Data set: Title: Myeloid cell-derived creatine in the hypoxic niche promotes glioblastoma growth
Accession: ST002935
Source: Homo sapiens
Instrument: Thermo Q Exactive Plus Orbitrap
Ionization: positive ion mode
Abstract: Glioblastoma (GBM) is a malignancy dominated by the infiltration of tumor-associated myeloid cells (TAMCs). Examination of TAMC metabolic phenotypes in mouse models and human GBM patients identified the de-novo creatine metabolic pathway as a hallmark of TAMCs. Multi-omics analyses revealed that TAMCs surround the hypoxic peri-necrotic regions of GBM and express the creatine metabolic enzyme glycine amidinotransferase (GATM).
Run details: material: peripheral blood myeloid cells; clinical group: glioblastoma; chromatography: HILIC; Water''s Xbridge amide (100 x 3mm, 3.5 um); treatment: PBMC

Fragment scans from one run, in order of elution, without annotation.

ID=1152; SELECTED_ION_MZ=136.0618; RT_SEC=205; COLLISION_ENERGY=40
peak 119.035 2
peak 136.062 100
//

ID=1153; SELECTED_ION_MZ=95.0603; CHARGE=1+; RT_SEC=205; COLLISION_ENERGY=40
peak 54.034 100
//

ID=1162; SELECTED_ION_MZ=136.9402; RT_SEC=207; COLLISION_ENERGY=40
peak 51.209 80
peak 52.039 85
peak 52.388 80
peak 55.102 94
peak 63.349 81
peak 71.280 100
peak 74.427 100
//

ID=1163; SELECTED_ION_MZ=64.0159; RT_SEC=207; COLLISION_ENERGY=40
peak 50.108 61
peak 54.800 70
peak 64.018 100
//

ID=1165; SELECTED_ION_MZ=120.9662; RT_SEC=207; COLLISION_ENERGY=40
peak 51.473 87
peak 53.548 74
peak 54.376 95
peak 79.485 90
peak 107.641 100
//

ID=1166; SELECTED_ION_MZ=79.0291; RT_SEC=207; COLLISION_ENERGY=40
peak 52.019 100
peak 79.029 12
//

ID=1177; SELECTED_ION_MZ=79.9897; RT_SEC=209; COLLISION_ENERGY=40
peak 59.673 89
peak 67.243 100
//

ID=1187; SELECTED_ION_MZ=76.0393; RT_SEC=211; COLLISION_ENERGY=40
peak 53.933 65
peak 58.065 100
peak 63.273 83
peak 64.041 79
peak 68.539 75
peak 74.523 81
//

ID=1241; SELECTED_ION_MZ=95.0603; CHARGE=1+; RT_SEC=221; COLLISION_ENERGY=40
peak 51.435 4
peak 54.034 100
peak 76.163 4
peak 95.060 8
//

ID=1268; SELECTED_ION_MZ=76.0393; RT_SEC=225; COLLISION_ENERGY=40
peak 58.065 100
//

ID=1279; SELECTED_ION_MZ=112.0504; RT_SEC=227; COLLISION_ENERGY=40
peak 95.024 11
peak 112.050 100
//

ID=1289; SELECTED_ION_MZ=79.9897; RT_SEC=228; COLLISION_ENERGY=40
peak 80.050 100
//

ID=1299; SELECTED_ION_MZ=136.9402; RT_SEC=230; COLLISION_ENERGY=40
peak 75.987 100
peak 117.982 89
//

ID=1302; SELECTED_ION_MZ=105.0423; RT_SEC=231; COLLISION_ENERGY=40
peak 59.776 82
peak 60.394 95
peak 60.891 93
peak 68.252 100
peak 96.764 95
//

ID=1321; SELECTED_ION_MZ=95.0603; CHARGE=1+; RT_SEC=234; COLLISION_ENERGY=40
peak 54.034 100
peak 72.509 5
peak 95.060 10
//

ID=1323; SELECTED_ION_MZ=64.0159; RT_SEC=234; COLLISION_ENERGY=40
peak 51.566 77
peak 53.656 83
peak 54.088 72
peak 61.148 86
peak 64.018 100
//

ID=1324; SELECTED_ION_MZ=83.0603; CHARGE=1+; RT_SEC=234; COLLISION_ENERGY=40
peak 56.050 100
peak 61.386 52
peak 66.121 54
//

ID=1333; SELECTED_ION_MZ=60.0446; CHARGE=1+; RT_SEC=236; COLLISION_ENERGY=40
peak 52.648 92
peak 53.744 100
//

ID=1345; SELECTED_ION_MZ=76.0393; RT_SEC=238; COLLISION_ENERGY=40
peak 53.907 50
peak 54.107 39
peak 54.433 36
peak 58.065 100
peak 59.634 45
peak 62.407 42
//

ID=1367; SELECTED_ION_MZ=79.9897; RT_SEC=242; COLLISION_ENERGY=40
peak 53.061 100
peak 58.659 92
peak 59.750 89
peak 62.390 100
peak 71.312 92
//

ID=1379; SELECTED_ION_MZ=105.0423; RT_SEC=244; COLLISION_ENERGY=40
peak 58.206 41
peak 59.469 41
peak 64.016 100
peak 76.225 38
peak 88.473 39
//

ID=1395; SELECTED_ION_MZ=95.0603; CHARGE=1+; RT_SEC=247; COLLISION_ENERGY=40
peak 52.730 4
peak 54.034 100
peak 73.399 4
peak 75.946 5
//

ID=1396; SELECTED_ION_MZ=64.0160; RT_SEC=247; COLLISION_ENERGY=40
peak 53.995 73
peak 64.018 100
//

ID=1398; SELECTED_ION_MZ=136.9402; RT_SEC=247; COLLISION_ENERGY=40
peak 55.523 100
peak 56.143 97
peak 56.566 94
//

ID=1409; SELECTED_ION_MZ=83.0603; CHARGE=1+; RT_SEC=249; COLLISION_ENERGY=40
peak 56.050 100
peak 66.809 29
//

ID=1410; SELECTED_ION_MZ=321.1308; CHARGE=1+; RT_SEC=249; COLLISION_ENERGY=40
peak 54.011 50
peak 81.008 57
peak 85.983 62
peak 217.118 68
peak 321.129 100
//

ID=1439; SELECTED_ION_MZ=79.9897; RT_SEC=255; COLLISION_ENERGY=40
peak 51.916 85
peak 72.732 100
//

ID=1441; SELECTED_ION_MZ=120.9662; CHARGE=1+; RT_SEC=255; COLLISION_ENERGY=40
peak 52.484 72
peak 53.419 92
peak 56.031 83
peak 73.493 84
peak 78.115 86
peak 78.480 86
peak 86.580 94
peak 111.580 100
//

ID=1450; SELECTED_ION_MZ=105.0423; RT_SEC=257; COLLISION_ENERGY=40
peak 50.436 35
peak 52.992 36
peak 64.016 100
peak 67.375 36
peak 82.372 40
//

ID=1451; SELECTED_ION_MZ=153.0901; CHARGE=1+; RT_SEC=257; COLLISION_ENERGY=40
peak 59.061 100
//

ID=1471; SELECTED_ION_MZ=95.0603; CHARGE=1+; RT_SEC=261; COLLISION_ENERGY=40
peak 53.171 6
peak 54.034 100
peak 61.551 6
peak 61.671 7
peak 75.441 6
//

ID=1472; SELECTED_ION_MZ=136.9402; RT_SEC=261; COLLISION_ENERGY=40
peak 52.213 72
peak 62.264 100
peak 76.682 69
peak 84.196 78
peak 100.452 78
peak 123.476 91
peak 125.832 86
//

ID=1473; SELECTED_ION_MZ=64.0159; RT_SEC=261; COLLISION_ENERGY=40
peak 54.013 87
peak 55.442 100
peak 61.085 97
//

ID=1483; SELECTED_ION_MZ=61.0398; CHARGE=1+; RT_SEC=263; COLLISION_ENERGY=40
peak 57.269 49
peak 61.040 100
//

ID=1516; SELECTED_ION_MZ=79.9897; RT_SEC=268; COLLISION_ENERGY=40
peak 51.773 81
peak 52.547 77
peak 56.760 78
peak 66.674 100
peak 70.416 77
peak 71.031 78
//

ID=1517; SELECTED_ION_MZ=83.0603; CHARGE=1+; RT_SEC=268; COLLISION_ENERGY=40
peak 52.322 28
peak 56.050 100
peak 56.645 25
peak 66.103 28
peak 73.618 26
//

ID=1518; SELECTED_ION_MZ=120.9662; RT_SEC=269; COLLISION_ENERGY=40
peak 50.836 64
peak 69.512 81
peak 108.132 100
//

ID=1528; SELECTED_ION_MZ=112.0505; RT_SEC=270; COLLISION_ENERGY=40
peak 84.903 7
peak 95.024 11
peak 112.051 100
//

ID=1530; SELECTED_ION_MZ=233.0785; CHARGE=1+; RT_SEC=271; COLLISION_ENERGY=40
peak 51.201 79
peak 53.992 82
peak 57.235 85
peak 63.688 91
peak 79.813 95
peak 128.080 100
//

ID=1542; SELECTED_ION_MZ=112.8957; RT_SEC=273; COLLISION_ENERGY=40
peak 51.008 9
peak 96.044 10
peak 112.896 100
//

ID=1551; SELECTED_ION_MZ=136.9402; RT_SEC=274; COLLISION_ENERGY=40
peak 58.126 97
peak 60.772 100
peak 69.109 92
peak 94.243 100
peak 94.482 97
peak 122.629 99
//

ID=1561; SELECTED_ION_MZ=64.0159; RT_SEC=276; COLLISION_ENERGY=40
peak 52.495 95
peak 52.930 94
peak 53.492 90
peak 54.037 89
peak 55.570 100
//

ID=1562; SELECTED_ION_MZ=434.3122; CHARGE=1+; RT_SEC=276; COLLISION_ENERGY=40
peak 59.061 100
//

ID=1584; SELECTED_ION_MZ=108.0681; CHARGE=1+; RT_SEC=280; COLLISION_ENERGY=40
peak 50.092 75
peak 54.417 78
peak 58.632 100
peak 66.336 74
peak 73.737 67
peak 91.195 86
peak 91.201 82
peak 95.566 75
//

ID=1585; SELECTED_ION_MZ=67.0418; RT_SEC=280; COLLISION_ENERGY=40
peak 51.518 59
peak 59.055 61
peak 63.887 61
peak 67.041 100
//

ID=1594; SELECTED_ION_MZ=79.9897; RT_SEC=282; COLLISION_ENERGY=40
peak 50.136 93
peak 53.038 100
peak 53.212 97
//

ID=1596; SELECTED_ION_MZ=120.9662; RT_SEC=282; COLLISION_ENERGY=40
peak 60.407 83
peak 66.060 78
peak 67.961 81
peak 92.966 100
//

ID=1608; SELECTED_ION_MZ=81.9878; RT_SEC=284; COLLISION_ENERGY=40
peak 54.034 28
peak 55.037 100
peak 77.082 28
peak 79.074 35
//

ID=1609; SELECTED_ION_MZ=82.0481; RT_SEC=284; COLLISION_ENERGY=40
peak 55.037 100
peak 57.237 28
peak 57.243 29
peak 63.625 33
peak 82.048 38
//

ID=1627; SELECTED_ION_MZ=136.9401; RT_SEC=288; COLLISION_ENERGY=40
peak 85.036 96
peak 116.931 100
//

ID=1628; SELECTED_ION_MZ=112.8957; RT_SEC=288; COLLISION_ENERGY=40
peak 60.086 13
peak 68.083 11
peak 112.896 100
//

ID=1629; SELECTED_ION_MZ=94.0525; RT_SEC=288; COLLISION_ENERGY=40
peak 55.478 69
peak 65.899 100
peak 73.613 80
peak 74.567 85
peak 81.506 91
peak 82.486 88
//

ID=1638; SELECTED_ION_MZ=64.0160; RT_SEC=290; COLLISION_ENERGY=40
peak 52.130 100
peak 54.594 82
peak 57.933 94
peak 61.682 87
//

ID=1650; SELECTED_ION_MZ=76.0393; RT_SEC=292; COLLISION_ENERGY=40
peak 58.065 100
peak 66.584 46
peak 68.515 44
//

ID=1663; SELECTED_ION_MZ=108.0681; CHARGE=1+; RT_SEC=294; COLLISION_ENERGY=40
peak 54.525 96
peak 77.604 92
peak 79.115 100
//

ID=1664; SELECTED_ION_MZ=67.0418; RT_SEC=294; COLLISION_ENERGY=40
peak 66.034 100
peak 67.029 50
peak 67.042 16
//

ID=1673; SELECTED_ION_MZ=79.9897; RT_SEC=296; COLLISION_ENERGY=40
peak 59.916 80
peak 66.481 83
peak 72.163 91
peak 75.068 100
peak 78.055 80
//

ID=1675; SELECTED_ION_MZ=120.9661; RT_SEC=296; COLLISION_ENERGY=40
peak 54.193 96
peak 54.259 94
peak 57.446 81
peak 69.558 100
peak 97.890 95
//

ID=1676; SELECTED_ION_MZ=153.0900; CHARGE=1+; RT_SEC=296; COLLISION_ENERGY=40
peak 59.061 100
//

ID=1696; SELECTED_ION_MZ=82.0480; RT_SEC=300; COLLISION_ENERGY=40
peak 54.034 79
peak 55.037 100
peak 62.958 38
peak 82.048 70
//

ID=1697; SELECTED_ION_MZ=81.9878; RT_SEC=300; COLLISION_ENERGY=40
peak 54.034 33
peak 55.037 100
peak 58.989 23
peak 67.959 29
//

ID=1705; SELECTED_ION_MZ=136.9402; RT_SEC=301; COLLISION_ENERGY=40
peak 51.519 83
peak 51.905 96
peak 57.976 88
peak 83.855 95
peak 107.225 100
//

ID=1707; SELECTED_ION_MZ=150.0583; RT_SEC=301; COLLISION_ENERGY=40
peak 56.050 86
peak 101.112 51
peak 104.053 100
peak 133.031 70
peak 150.055 64
//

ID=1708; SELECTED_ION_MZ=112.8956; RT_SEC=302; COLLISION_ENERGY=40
peak 74.014 13
peak 74.927 10
peak 112.896 100
//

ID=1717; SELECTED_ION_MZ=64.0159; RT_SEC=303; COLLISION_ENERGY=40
peak 54.370 89
peak 57.707 95
peak 59.621 100
peak 60.249 97
//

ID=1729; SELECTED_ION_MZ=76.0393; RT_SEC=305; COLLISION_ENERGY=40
peak 52.894 70
peak 58.065 100
peak 68.848 83
//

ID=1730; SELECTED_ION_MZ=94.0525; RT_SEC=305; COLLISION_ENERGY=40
peak 58.859 68
peak 61.272 77
peak 70.781 90
peak 74.868 77
peak 94.052 100
//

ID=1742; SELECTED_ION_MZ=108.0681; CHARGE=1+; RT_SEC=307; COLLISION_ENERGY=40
peak 52.011 84
peak 54.916 95
peak 66.898 100
//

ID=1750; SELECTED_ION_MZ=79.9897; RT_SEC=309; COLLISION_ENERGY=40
peak 54.187 96
peak 54.713 92
peak 72.596 100
//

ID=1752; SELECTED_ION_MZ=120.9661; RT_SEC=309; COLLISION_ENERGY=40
peak 55.863 85
peak 60.985 92
peak 70.178 95
peak 81.096 100
//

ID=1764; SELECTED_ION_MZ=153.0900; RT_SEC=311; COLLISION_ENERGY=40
peak 59.061 100
//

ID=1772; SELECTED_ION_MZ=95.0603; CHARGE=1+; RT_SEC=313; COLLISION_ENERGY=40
peak 54.034 100
peak 71.346 5
peak 78.648 5
peak 81.606 6
peak 95.060 13
//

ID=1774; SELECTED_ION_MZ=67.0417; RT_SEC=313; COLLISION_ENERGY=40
peak 66.034 100
peak 67.029 66
peak 67.042 17
//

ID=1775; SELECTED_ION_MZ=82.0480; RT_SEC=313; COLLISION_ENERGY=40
peak 51.872 32
peak 52.771 30
peak 54.034 49
peak 55.037 100
peak 74.609 30
peak 82.048 61
//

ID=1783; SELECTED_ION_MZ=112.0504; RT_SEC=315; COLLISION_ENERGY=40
peak 70.065 10
peak 112.051 100
//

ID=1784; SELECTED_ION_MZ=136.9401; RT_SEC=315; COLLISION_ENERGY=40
peak 50.408 79
peak 62.843 92
peak 74.575 90
peak 104.013 100
//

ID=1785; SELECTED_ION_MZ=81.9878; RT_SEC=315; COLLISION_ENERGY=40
peak 54.034 69
peak 55.037 100
peak 58.362 48
//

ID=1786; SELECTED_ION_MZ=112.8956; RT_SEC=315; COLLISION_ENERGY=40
peak 68.887 11
peak 85.076 13
peak 99.135 10
peak 112.896 100
//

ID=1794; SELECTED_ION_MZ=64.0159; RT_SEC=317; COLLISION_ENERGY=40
peak 53.414 100
//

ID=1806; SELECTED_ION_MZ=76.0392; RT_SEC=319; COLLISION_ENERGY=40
peak 57.421 33
peak 58.065 100
peak 74.075 32
//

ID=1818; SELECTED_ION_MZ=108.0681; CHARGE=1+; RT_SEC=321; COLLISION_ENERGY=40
peak 56.011 73
peak 57.353 89
peak 57.674 100
peak 68.360 89
peak 75.828 96
peak 84.317 92
peak 103.954 89
//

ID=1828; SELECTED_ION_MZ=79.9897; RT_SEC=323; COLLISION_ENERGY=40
peak 51.265 100
peak 52.937 87
peak 55.147 98
//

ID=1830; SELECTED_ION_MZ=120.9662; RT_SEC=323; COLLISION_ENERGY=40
peak 50.216 71
peak 52.157 73
peak 54.001 74
peak 57.793 100
peak 58.568 81
peak 63.739 92
peak 70.513 82
peak 98.051 88
//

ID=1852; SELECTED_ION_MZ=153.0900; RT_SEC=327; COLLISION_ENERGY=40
peak 59.061 100
//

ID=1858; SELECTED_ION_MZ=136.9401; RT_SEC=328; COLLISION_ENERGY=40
peak 52.997 80
peak 67.960 95
peak 111.855 100
//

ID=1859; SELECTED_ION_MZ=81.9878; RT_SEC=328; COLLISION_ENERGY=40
peak 55.037 100
peak 60.001 48
//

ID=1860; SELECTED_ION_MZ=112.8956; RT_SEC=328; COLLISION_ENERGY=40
peak 80.918 11
peak 95.061 11
peak 111.014 10
peak 112.896 100
//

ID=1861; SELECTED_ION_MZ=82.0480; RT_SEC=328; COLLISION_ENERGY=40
peak 55.037 100
peak 62.642 30
peak 63.540 32
peak 77.689 36
peak 82.048 36
//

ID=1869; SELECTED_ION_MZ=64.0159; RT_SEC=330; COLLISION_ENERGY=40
peak 55.028 100
peak 56.460 77
peak 60.032 88
//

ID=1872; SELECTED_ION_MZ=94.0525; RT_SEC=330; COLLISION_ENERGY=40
peak 51.218 89
peak 54.311 85
peak 62.139 90
peak 68.501 100
peak 70.166 92
peak 73.427 97
peak 75.837 97
peak 83.973 97
peak 84.664 93
//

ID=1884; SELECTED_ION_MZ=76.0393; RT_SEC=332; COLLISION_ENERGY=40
peak 54.785 33
peak 58.065 100
peak 63.734 43
peak 73.241 38
//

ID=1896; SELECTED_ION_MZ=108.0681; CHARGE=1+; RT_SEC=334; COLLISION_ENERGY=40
peak 56.409 81
peak 71.379 100
//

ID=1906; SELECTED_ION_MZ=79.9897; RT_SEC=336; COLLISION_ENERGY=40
peak 60.353 86
peak 66.814 100
peak 71.352 100
//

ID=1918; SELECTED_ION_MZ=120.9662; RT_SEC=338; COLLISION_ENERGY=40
peak 50.869 93
peak 54.071 68
peak 63.645 76
peak 70.268 90
peak 83.101 100
peak 97.377 98
//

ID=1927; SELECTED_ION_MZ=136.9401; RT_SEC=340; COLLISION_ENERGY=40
peak 55.541 99
peak 67.217 100
peak 67.338 93
peak 84.701 98
peak 109.147 99
//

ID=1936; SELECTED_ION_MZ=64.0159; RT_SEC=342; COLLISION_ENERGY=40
peak 51.191 89
peak 51.868 83
peak 55.968 80
peak 56.064 84
peak 56.310 87
peak 58.345 80
peak 58.871 100
peak 59.033 84
peak 60.374 84
peak 64.018 80
//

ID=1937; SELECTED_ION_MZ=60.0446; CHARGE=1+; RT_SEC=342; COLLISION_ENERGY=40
peak 55.363 100
peak 57.722 90
//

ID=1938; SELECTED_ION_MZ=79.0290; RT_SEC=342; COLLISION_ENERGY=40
peak 52.019 100
peak 79.029 11
//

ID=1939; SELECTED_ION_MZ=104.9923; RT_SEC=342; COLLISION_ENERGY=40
peak 53.797 51
peak 53.815 65
peak 54.671 53
peak 64.016 100
//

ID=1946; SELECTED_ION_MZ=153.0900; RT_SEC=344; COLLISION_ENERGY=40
peak 59.061 100
//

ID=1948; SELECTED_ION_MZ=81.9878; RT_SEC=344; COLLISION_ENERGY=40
peak 55.037 100
peak 61.539 51
//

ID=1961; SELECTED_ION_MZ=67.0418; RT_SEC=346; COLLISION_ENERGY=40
peak 66.034 95
peak 67.029 100
//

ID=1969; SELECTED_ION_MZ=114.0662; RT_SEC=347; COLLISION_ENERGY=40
peak 86.071 14
peak 114.066 100
//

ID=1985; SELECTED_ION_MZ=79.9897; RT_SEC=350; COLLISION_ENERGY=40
peak 66.840 96
peak 76.857 100
//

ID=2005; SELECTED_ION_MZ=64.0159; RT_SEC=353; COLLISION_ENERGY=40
peak 52.059 100
peak 53.233 82
peak 55.385 93
peak 55.401 93
//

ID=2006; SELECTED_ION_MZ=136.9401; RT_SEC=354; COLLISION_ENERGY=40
peak 61.564 91
peak 85.789 98
peak 104.753 100
//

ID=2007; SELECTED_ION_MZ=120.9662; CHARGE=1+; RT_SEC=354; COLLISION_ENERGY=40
peak 52.778 71
peak 61.719 66
peak 70.952 100
peak 80.125 71
peak 82.195 75
//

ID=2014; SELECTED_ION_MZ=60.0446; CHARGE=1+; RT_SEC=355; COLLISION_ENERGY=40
peak 51.241 100
peak 53.152 97
//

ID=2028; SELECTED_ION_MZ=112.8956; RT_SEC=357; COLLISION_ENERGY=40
peak 58.052 7
peak 95.060 9
peak 112.896 100
//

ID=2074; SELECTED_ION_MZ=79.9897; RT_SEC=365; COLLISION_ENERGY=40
peak 51.166 91
peak 55.629 92
peak 62.918 94
peak 68.096 96
peak 70.928 95
peak 71.010 89
peak 73.436 100
peak 73.693 91
peak 76.379 91
peak 76.985 93
//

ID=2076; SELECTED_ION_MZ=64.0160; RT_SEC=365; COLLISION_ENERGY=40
peak 51.018 99
peak 51.877 87
peak 52.603 95
peak 56.136 86
peak 56.474 89
peak 58.119 86
peak 58.576 94
peak 59.881 87
peak 61.948 100
peak 62.228 89
//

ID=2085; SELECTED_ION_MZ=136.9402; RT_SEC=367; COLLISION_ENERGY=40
peak 58.230 84
peak 60.358 100
//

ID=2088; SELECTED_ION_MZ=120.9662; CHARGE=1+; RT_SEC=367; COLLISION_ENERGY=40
peak 50.805 82
peak 60.975 88
peak 73.382 100
//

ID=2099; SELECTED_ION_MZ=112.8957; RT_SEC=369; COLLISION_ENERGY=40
peak 112.895 67
peak 113.054 9
peak 113.071 14
peak 113.107 100
//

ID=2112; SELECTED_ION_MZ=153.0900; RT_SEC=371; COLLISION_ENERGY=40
peak 59.061 100
//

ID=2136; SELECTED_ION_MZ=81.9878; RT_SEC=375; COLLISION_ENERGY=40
peak 55.037 100
peak 55.129 53
peak 70.342 77
//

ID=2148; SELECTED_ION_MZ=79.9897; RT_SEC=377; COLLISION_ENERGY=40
peak 55.475 100
peak 64.175 93
peak 68.601 94
peak 72.892 92
//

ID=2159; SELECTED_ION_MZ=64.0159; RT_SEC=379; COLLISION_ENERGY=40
peak 55.239 90
peak 64.018 100
//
